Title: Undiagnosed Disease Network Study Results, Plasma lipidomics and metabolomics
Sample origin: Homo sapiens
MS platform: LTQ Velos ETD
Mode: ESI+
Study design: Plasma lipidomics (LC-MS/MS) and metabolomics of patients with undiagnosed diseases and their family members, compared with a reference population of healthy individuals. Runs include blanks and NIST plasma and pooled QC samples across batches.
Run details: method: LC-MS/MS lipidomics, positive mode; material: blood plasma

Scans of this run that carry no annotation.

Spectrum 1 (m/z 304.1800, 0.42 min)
287.1383 100
286.1945 21
269.2244 16
99.0984 9
259.1999 6
169.1293 6
241.1696 6
227.0548 5
185.1389 5
113.1210 4

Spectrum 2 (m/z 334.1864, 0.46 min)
317.0922 100
316.1926 36
101.0819 33
97.0629 25
113.1261 24
171.1106 19
115.1253 19
169.1488 19
157.1280 18
299.1813 15

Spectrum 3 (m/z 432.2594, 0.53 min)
416.2433 100
415.2084 55
398.2859 12
387.3947 11
373.1550 10
370.3706 9
388.3803 8
397.3459 8
345.2650 7
303.3529 7

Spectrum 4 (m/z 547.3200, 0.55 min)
529.4529 100
530.2892 61
528.6725 58
512.2681 55
417.2243 41
489.3065 38
487.0613 34
427.2725 20
449.0429 19
501.0382 17

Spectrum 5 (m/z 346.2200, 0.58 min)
329.1686 100
301.2401 16
311.1786 12
328.3214 11
113.0104 9
295.2608 7
283.2520 6
268.9989 5
99.1284 5
97.0832 4

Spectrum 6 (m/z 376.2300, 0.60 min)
359.1692 100
157.0067 49
341.1972 34
99.0338 33
358.3990 22
331.0446 13
299.1036 12
97.0336 11
113.1419 9
169.1094 9

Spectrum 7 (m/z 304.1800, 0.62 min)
287.1268 100
286.2233 19
269.1113 13
99.0670 10
169.1452 8
215.1946 7
113.1060 6
259.1877 5
227.1419 5
229.1473 4

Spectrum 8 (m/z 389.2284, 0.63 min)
372.2715 100
371.2485 91
329.1999 23
343.3239 20
326.2868 14
344.2759 12
354.1928 12
301.1058 10
353.3067 8
291.0917 7

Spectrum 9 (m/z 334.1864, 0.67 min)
317.1613 100
316.2961 36
299.1333 31
101.1091 27
171.1778 23
169.2079 23
99.1245 21
157.1280 20
109.0773 17
115.0942 17

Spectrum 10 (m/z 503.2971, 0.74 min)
486.2695 100
485.2649 95
264.2488 42
405.0538 37
468.3829 33
443.2523 30
373.1473 28
415.1712 27
445.1640 27
459.4202 18

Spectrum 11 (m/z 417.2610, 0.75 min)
401.2209 100
383.1868 29
400.3401 21
373.2267 18
355.2168 15
341.1844 13
99.0337 11
157.1721 9
123.0876 8
113.0215 8

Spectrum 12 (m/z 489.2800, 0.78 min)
471.2348 100
472.2629 71
480.8105 59
359.1307 34
454.3299 21
391.0670 16
429.1492 14
444.3497 12
426.2867 11
401.2577 10

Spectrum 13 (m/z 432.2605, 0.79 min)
416.2198 100
415.2137 72
387.2377 21
373.2169 16
398.3093 14
335.0663 12
344.9966 11
397.3691 11
375.2524 11
303.1904 10

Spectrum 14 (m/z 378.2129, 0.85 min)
361.1400 100
360.1383 92
157.1365 55
99.0989 45
113.0607 40
115.1427 32
97.1035 32
141.1378 31
315.3013 24
343.1551 21

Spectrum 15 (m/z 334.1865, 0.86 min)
317.1422 100
97.0442 33
316.2574 30
157.1273 29
101.0933 29
115.0747 27
299.1932 27
149.0223 22
99.1372 22
113.1025 21

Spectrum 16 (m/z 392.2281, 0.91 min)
375.1831 100
374.3642 61
357.2799 39
99.0581 31
157.0582 30
113.0681 27
97.1133 19
123.0982 15
329.2681 14
101.0897 12

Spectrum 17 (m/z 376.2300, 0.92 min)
359.1215 100
157.0122 59
98.9838 41
341.2672 38
358.4253 26
97.0614 12
113.0419 9
313.1656 9
246.1230 8
169.1008 8

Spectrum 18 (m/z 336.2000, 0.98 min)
318.2160 100
319.1798 76
276.2122 23
301.2017 22
115.1079 20
294.3187 19
99.1142 16
300.2635 13
131.1572 13
97.0867 12

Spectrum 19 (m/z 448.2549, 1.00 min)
431.1729 100
413.1277 35
318.1819 34
169.1268 23
430.2141 20
157.0198 19
448.2525 18
403.2346 18
115.0683 16
385.1946 15

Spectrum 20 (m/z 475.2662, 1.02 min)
459.2477 100
441.1199 23
458.4696 18
399.3159 10
346.1957 10
413.3344 6
113.0606 6
157.1243 6
123.0348 5
457.3792 5

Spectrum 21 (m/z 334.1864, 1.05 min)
317.1165 100
316.2319 37
157.1772 30
101.0366 30
97.0574 28
115.1070 27
289.1962 26
171.0555 25
99.0573 22
169.1495 21

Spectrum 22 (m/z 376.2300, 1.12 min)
359.0428 100
157.0650 41
341.1401 36
99.0387 29
331.2531 9
299.0939 8
313.1491 8
113.1191 7
246.2601 6
169.0603 6

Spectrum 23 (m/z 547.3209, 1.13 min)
529.4241 100
530.2982 75
417.3045 49
512.3403 40
528.6547 39
487.2926 34
449.1250 22
459.3830 19
538.9939 16
489.3448 16

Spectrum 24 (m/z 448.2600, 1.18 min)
431.2025 100
430.2983 32
318.1962 30
413.1607 28
169.1123 25
385.2247 18
157.0382 17
115.0604 16
371.1767 16
113.0204 16

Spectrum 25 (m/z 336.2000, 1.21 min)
318.1925 100
319.2106 51
99.1384 15
101.0879 12
222.2116 11
276.2292 10
301.0533 10
115.1339 9
97.1185 9
278.2361 9

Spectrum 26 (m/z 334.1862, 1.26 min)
317.1881 100
316.2381 35
101.0825 33
169.1631 30
171.0633 27
115.0713 27
157.0872 22
109.0995 18
113.1431 18
111.1405 16

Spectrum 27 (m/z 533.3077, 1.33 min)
515.3116 100
516.2731 76
524.8220 55
403.1693 46
473.2510 35
498.3255 31
475.2527 21
435.0252 17
343.1449 16
445.3460 16

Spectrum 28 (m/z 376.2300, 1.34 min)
359.2134 100
157.0450 59
341.3120 34
99.0319 32
358.1707 20
331.1530 12
97.0938 11
340.6978 10
299.1644 10
113.1482 10

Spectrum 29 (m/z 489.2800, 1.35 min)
471.1806 100
472.2621 85
480.7929 64
429.1446 24
359.2355 24
454.2340 18
412.2660 17
391.0635 15
443.3577 13
401.3113 13

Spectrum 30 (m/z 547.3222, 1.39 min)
529.4996 100
530.4450 77
417.2467 39
528.6560 35
449.1132 29
512.4646 28
487.4158 21
503.3994 17
484.3809 16
459.4373 15

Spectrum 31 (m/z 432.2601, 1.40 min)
416.2291 100
415.1891 69
373.0801 20
387.3267 14
397.2686 12
345.2279 12
398.2834 9
375.1669 8
416.8662 8
321.0747 8

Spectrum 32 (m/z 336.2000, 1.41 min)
318.2278 100
319.2792 58
301.2163 19
97.1341 15
276.1956 14
115.1349 14
300.3026 14
291.1090 13
222.2103 12
248.2357 11

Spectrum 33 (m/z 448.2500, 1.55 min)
431.1984 100
413.0683 47
318.1942 37
430.3636 35
169.0644 26
385.0287 19
123.0972 19
99.0095 17
403.1938 16
115.0350 16

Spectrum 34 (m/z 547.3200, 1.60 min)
530.2624 100
529.4586 91
528.7505 62
512.2775 48
487.2500 48
449.0571 45
417.2818 39
489.3516 36
459.3063 28
503.3359 22

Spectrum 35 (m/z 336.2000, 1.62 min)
318.2001 100
319.1109 57
115.1448 17
276.2390 16
123.1540 12
301.0627 9
218.2602 9
95.0912 7
141.1366 7
273.0906 6

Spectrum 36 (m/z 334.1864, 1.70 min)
317.1609 100
316.3532 27
97.0753 26
115.1110 21
171.1614 20
101.1177 19
157.1464 18
123.1556 15
299.2737 15
113.0198 14

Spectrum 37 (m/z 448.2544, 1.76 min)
431.2616 100
318.2282 44
430.4672 35
169.0513 29
413.3258 27
157.0829 19
385.2268 19
123.0461 19
115.0926 16
113.0246 15

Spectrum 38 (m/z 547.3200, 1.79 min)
529.3914 100
530.2656 73
417.2774 50
528.5663 41
448.9576 41
512.2371 35
489.2813 30
487.1173 25
459.2415 21
538.5703 15

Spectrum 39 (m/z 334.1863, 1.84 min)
317.1779 100
316.1001 33
169.1533 26
171.1509 22
115.0609 21
101.1142 16
113.1519 15
157.1667 15
111.0767 14
299.2125 13

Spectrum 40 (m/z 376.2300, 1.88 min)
359.1799 100
157.0661 51
341.1993 39
99.0548 29
358.3194 24
97.0896 14
331.2142 10
246.1539 10
169.1071 9
123.0540 9

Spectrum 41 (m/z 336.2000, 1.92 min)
318.2258 100
319.2531 51
99.1257 13
115.0882 11
276.2069 10
248.2897 10
95.1247 10
111.1091 8
201.2295 7
301.2422 7

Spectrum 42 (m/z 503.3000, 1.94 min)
503.3046 100
264.2690 71
97.0644 21
265.2684 19
280.2647 18
265.0963 16
123.0801 15
169.0847 15
133.0868 14
423.6953 14

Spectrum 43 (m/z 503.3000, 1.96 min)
485.2695 100
486.2675 92
443.4135 28
264.3186 23
459.2810 23
468.2905 20
373.3462 20
404.9749 17
445.4648 16
440.4212 13

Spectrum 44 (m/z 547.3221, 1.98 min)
530.2989 100
529.4032 84
417.3568 66
512.3459 64
528.6712 35
449.1291 33
487.3178 27
459.3678 22
489.2586 21
374.3321 20

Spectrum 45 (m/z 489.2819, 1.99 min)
471.2010 100
472.2487 99
480.8268 53
454.2137 26
429.2440 22
391.1201 19
431.3421 16
359.1519 15
426.2629 15
444.3585 14

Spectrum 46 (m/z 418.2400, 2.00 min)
401.2465 100
383.2018 23
400.3787 16
341.2098 15
373.2241 14
355.1479 13
99.0323 10
157.0031 7
169.1268 6
358.3183 6

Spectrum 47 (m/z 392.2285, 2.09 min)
375.1780 100
374.2436 62
357.1734 41
347.0271 29
157.0771 26
99.1217 25
113.0448 25
97.1151 22
123.0830 14
115.0659 11

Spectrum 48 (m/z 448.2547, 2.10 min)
431.2169 100
413.2469 33
430.4395 32
168.9473 29
318.2409 28
385.1559 20
115.1182 17
157.1150 17
113.0632 16
123.0703 16

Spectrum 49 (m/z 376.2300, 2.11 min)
330.9463 100
359.1212 59
157.0680 37
99.0271 21
341.1362 21
358.3245 13
97.0966 8
169.1584 5
113.0639 4
123.0417 4

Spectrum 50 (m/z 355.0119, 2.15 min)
309.0285 100
337.0528 57
295.0120 49
293.0502 46
311.1453 12
247.1902 10
239.1584 9
310.1980 6
265.1455 2
294.3314 2

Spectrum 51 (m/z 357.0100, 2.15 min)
357.0093 100
296.9875 18
311.0033 16
247.0929 11
267.0135 3
252.9979 2
295.0095 2
338.9982 2
143.0818 2
313.0188 1

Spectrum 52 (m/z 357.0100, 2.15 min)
310.9909 100
338.9191 64
296.9409 59
294.9559 31
313.0775 11
310.0540 8
247.0857 8
312.1344 7
340.0627 5
297.9279 5

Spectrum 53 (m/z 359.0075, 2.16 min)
312.9965 100
298.9694 64
340.9991 57
297.0567 49
247.0590 18
315.1076 16
312.0660 10
340.0196 10
342.1131 8
314.0466 7

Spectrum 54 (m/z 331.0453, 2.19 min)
287.0511 100
269.0573 11
225.0297 5
271.0591 4
313.2334 2

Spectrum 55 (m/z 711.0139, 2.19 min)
355.0121 100
357.0092 90
711.0145 16
356.0154 12
247.0930 3
294.9905 3
309.0060 3
296.9877 2

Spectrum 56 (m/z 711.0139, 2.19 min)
354.9997 100
357.0263 94
693.2862 77
664.9141 42
694.3714 23
356.0199 14
666.2628 9
357.9833 7
667.2504 6
623.4200 5

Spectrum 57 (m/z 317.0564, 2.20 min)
271.0689 100
299.1283 84
289.0670 44
300.2511 16
256.9734 5
259.1625 4
272.8118 3
271.8805 3
281.1268 3
235.2668 3

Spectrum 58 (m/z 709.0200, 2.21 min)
354.9968 100
663.1308 28
691.2416 22
677.1887 14
676.2737 12
355.9924 7
664.1063 5
309.0752 5
690.2690 4
692.1945 4

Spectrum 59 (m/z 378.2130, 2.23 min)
361.1930 100
333.0756 73
360.2229 62
99.0850 52
157.0918 40
97.0699 40
115.1459 36
331.8228 26
113.0976 25
111.0858 23

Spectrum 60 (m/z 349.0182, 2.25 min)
305.0143 100
331.1681 61
261.0092 24
332.2227 13
303.1808 11
313.1344 10
291.2294 8
215.1586 7
289.3282 6
233.2304 4

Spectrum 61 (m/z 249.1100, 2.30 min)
116.0423 100
231.0932 35
160.0320 24
203.0963 11
221.1146 6
189.1349 6
207.1172 5
191.1821 4
187.2234 4
213.0657 4

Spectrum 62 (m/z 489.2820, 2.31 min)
471.2837 100
472.2646 61
480.7307 37
454.2770 24
453.3805 14
470.6501 13
426.3074 12
429.2731 12
443.2358 11
431.3857 11

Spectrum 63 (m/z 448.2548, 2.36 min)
431.2097 100
413.2589 34
430.2571 34
169.0530 21
403.2535 21
371.2020 19
318.1869 19
385.1895 15
115.0216 12
123.0596 12

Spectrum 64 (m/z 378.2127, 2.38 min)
361.1060 100
360.1771 72
99.0173 42
157.0601 33
141.1003 23
315.0876 22
343.2343 22
113.0607 21
97.0414 21
115.1034 21

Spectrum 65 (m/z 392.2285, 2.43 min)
375.1985 100
374.3212 75
392.2312 64
337.0085 59
357.2194 39
113.0521 34
99.0408 29
157.0711 21
97.0474 17
356.3782 17

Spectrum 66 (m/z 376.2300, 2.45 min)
359.1221 100
157.0285 56
341.1219 38
99.0412 35
358.2710 25
331.1653 14
97.1188 11
299.1034 9
112.9935 8
141.0036 7

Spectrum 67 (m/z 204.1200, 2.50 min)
145.0679 100
85.0421 28
60.0209 27
187.1448 9
186.1729 5
144.1257 4
176.1416 3
175.1762 3
161.1923 2

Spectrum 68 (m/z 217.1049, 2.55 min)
173.1550 100
199.0792 46
175.1342 21
171.2151 16
157.0250 15
155.1207 12
176.0743 12
119.1476 10
159.1467 10
135.1720 6

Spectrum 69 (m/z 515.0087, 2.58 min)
186.9957 100
268.9988 49
104.9922 32
268.9181 2

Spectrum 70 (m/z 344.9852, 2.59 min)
104.9923 100
262.9818 70
180.9786 12
262.8987 3

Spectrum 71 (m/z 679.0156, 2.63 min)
268.9988 100
186.9957 48
104.9922 11
350.9188 8
268.9186 4

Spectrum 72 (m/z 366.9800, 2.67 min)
202.9698 100
120.9664 58
202.8865 54
284.8896 48
186.9958 45
104.9923 24
203.0294 18
186.9124 12
123.0418 11
284.9736 11

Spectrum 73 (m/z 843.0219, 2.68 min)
679.0230 100
761.0052 46
515.0142 17
597.0201 5
677.6666 3

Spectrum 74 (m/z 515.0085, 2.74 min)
186.9959 100
268.9991 46
104.9924 31
268.9170 4

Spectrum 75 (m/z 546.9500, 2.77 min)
465.0088 100
448.9539 46
488.9775 43
383.0207 31
503.0213 19
529.1196 10
464.0712 7
530.2432 5
487.2238 4
417.2085 4

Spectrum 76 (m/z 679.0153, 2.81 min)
268.9989 100
186.9958 47
350.9190 15
104.9923 11
268.9168 9
128.9535 3

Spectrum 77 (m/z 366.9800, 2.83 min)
202.8864 100
284.8895 84
123.0418 76
203.0294 52
237.1102 46
202.9694 40
307.1526 31
253.1003 30
193.0833 26
137.0577 25

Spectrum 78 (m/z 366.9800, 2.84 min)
284.9411 100
307.1255 27
237.1106 24
253.1494 19
349.1606 17
293.0695 13
309.1427 13
279.2233 12
122.9984 10
203.0622 10

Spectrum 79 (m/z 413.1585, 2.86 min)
413.1527 100
209.0790 32
225.0533 31
123.0419 27
253.0848 26
283.0969 24
267.1205 24
325.1647 22
197.0790 19
223.0941 19

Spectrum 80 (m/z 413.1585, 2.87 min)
283.0965 100
325.1197 67
339.1208 51
395.2224 47
223.0462 45
225.0414 42
353.1055 38
253.0616 35
209.0917 34
267.0887 33

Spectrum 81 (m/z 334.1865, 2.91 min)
317.2273 100
334.1842 88
316.1863 39
97.1323 39
169.1077 25
115.0811 24
101.1193 23
171.0314 23
299.1970 19
113.1092 18

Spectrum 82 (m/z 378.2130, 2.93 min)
360.2688 100
361.2310 91
99.0438 61
115.0805 50
157.0446 50
97.1181 32
343.2535 29
111.0729 28
141.0640 26
123.1175 26

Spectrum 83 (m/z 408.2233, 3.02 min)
390.3565 100
391.2182 77
113.0405 45
97.0960 44
389.3035 40
99.0684 35
169.1644 29
123.1506 28
115.0743 27
111.0569 24

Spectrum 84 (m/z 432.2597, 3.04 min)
416.2338 100
415.2369 88
373.3329 20
345.2438 13
303.2266 11
398.2320 11
335.1798 11
389.2226 10
397.3148 10
319.2344 9

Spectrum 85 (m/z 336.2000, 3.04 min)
318.2119 100
97.0649 84
277.1412 78
123.0801 78
131.0708 69
101.0596 55
113.0594 52
286.1668 48
115.0754 47
318.1409 44

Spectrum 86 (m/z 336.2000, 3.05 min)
318.2192 100
319.1672 52
277.1724 34
131.0531 16
115.1511 15
101.0798 13
301.1075 12
300.2102 10
290.3376 10
123.1509 8

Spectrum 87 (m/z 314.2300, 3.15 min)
255.0921 100
314.2281 100
85.0018 18
297.1297 17
153.1344 9
296.2298 7
255.7997 4
135.0791 3
269.1622 3

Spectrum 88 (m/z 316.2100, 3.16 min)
216.1357 100
299.1483 59
176.1232 13
256.2313 11
298.2000 11
257.2390 11
239.1080 8
281.1304 7
260.2308 6
271.2365 5

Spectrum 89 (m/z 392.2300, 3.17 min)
375.1230 100
374.2909 66
113.0538 34
99.0508 33
157.0594 33
357.1808 33
97.1075 19
337.0675 17
115.0764 16
341.1698 15

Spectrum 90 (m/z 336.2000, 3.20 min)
318.1984 100
319.2402 71
277.1847 40
97.0716 25
101.1333 22
276.2243 18
115.1429 16
113.0751 15
99.0408 14
301.2553 14

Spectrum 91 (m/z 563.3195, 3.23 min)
545.3866 100
546.2604 54
433.2039 44
503.3211 37
544.7672 33
528.3734 30
475.3042 25
465.0569 24
505.2294 23
373.0076 20

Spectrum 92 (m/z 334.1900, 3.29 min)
317.2556 100
316.2047 56
171.1053 31
101.0942 31
115.1575 30
113.0981 24
299.1075 24
97.1263 23
169.1389 20
167.1427 20

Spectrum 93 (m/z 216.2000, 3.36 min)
199.1937 100
198.2107 88
100.1226 74
175.1095 19
170.0828 17
142.1826 12
157.8231 12
180.1465 11
213.0962 10
156.0202 10

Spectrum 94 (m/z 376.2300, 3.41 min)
359.1945 100
157.0651 48
341.1042 43
99.0479 36
358.3673 21
113.0598 13
97.0801 11
123.1416 10
331.1794 8
115.0740 8

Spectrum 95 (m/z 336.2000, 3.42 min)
318.2347 100
319.2416 51
301.1995 17
276.2475 14
123.1281 14
115.1338 13
222.2524 12
101.1413 11
290.3022 11
157.1975 10

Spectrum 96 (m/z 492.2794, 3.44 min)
474.4472 100
475.2476 72
362.2344 30
457.1469 30
432.1874 22
122.9962 22
157.0206 17
473.4618 16
447.3686 13
113.0356 13

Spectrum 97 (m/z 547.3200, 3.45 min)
529.3745 100
530.3034 89
417.1670 59
528.6017 31
487.1756 22
418.2213 17
512.3173 16
489.2731 14
503.3101 13
511.2043 13

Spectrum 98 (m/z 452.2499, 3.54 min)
434.3100 100
99.1016 61
435.2981 60
113.0468 56
433.3269 35
157.0628 32
123.0305 27
97.1283 26
392.3398 23
115.0122 22

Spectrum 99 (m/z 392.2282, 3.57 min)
375.1462 100
374.2535 64
357.1294 47
113.0760 27
99.1059 27
157.0457 26
97.0323 24
123.1391 17
111.1512 13
149.1122 13

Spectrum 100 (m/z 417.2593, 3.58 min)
401.2306 100
383.1369 31
341.1205 19
373.3170 16
355.2784 13
99.0551 13
157.1318 13
97.1220 10
123.0266 9
113.0994 8

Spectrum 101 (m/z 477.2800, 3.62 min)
459.2919 100
460.2366 58
417.2393 23
441.1911 14
419.2988 14
431.3132 13
458.3904 12
347.2651 11
403.2413 10
432.9875 10

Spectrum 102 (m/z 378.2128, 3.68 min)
361.2418 100
360.2328 73
99.1134 66
115.0642 66
157.0592 54
97.0522 52
248.1678 48
113.1232 47
141.0140 42
123.0370 41

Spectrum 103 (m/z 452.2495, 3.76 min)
434.3205 100
435.3277 50
433.3660 33
123.0944 22
392.2381 22
98.9740 20
113.0794 18
417.1905 15
322.1771 14
406.3438 14

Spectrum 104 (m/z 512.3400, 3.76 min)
184.0736 100
512.3348 62
104.1069 41
494.3244 13
258.1101 2

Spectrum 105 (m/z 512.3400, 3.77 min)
494.3219 100
184.0616 25
495.2932 22
503.3479 3
477.3142 3
454.3280 3
467.4148 2
449.2686 2
382.2715 2

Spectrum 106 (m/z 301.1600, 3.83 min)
283.1656 100
284.1089 43
255.1622 25
241.1316 25
265.2790 16
259.2917 15
273.2409 12
243.2048 10
213.1638 9
257.2314 8

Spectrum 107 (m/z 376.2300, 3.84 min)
359.1738 100
157.0957 55
341.2089 39
99.0486 30
358.3726 24
97.0683 14
331.2830 12
113.0533 10
299.1465 8
123.1418 8

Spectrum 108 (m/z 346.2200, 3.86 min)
329.2231 100
301.2570 19
113.0617 17
328.3411 15
311.2603 8
295.2533 7
283.3316 5
269.1295 5
99.1069 4
97.1362 4

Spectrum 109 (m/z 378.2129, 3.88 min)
99.0813 100
360.1850 94
361.2819 87
113.0558 72
115.0838 71
157.0553 62
97.1104 51
101.1139 48
123.0907 42
248.1590 41

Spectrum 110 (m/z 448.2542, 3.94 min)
431.2085 100
392.0760 69
430.3107 37
318.1773 30
169.1613 24
413.1800 24
403.2148 18
123.0741 16
115.0654 16
385.1257 16

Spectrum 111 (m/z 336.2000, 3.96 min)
318.2121 100
123.0812 68
213.2122 46
131.0706 43
276.1335 41
130.9054 32
115.0754 28

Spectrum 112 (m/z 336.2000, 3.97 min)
318.2569 100
319.2298 62
248.1817 12
101.1310 11
301.1908 10
276.1467 8
113.0977 8
290.2587 7
291.1600 7
137.1271 6

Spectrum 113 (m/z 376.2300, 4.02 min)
359.1685 100
157.0644 52
341.0636 41
99.0218 30
132.0694 21
358.3119 20
113.0858 11
97.0413 11
169.1345 10
133.1562 8

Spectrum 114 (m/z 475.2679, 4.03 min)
459.2524 100
458.4181 18
441.2261 18
346.3074 12
399.2367 8
457.4081 8
431.2863 7
413.1942 7
416.1975 7
157.1519 6

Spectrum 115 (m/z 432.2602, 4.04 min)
415.2369 100
397.0952 17
387.2155 7
369.0977 6
113.1003 6
123.0339 5
302.1492 5
381.2401 5
377.1917 4
355.2461 4

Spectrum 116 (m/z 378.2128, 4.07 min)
360.3466 100
361.2751 73
99.0619 66
115.1525 45
248.1389 38
157.0679 35
343.2948 30
123.1210 30
113.1423 30
111.1524 28

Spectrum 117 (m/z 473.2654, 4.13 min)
455.3435 100
456.2985 59
437.3225 28
413.1479 26
385.2453 19
427.4053 18
343.2065 17
230.2751 16
415.3531 15
438.2646 14

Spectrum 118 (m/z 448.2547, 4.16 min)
392.0986 100
431.2404 29
430.4330 12
413.1425 10
318.2216 9
99.0531 5
169.0503 5
157.0458 5
115.0619 4
429.5038 4
